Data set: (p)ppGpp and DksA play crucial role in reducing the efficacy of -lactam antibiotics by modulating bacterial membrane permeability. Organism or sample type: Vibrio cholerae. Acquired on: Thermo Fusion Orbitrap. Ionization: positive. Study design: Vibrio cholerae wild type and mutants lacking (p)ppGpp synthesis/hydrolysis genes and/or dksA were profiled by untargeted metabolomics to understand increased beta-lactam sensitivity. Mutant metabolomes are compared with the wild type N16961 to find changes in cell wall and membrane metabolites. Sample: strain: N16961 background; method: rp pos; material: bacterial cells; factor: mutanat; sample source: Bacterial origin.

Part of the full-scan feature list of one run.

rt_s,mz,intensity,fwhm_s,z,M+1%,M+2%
573,263.0562,1.8e4,16,-,-,-
573,357.1473,1.6e4,35,-,-,-
573,239.1251,1.5e4,12,-,-,-
573,194.1176,1.4e4,30,-,-,-
573,203.1067,1.3e4,30,-,-,-
573,206.1023,1.2e4,30,-,-,-
573,371.1628,1.1e4,39,-,-,-
573,208.1543,9.6e3,28,-,-,-
573,173.9848,8.2e3,14,-,-,-
575,393.2973,4.2e4,9,-,-,-
575,227.2006,2.1e4,156,-,-,-
575,162.9913,2.1e4,9,-,-,-
575,325.2714,2.0e4,16,-,-,-
575,478.3679,2.0e4,21,-,-,-
575,167.1431,1.6e4,78,-,-,-
575,457.3500,1.4e4,11,-,-,-
575,245.1511,1.4e4,7,-,-,-
575,303.2894,1.4e4,11,-,-,-
575,442.3010,1.1e4,28,-,-,-
575,540.4470,1.1e4,14,-,-,-
575,270.2792,1.1e4,18,-,-,-
575,257.1359,1.1e4,62,-,-,-
575,197.0178,1.0e4,11,-,-,-
575,496.4208,9.8e3,7,-,-,-
575,406.3294,9.5e3,9,-,-,-
577,407.3018,3.7e4,11,-,-,-
577,293.1359,2.5e4,7,-,-,-
577,227.1644,1.8e4,19,-,-,-
577,483.2719,1.2e4,12,-,-,-
577,121.1012,7.4e3,11,-,-,-
579,311.2583,1.1e4,23,-,-,-
579,120.9808,9.0e3,7,-,-,-
581,135.0805,4.1e4,14,-,-,-
581,172.1696,3.9e4,9,-,-,-
581,189.1274,1.6e4,28,-,-,-
581,222.1570,9.8e3,11,-,-,-
582,203.1406,4.4e4,11,-,-,-
582,186.1853,1.7e4,9,-,-,-
582,207.1377,1.5e4,14,-,-,-
582,251.1615,1.2e4,19,-,-,-
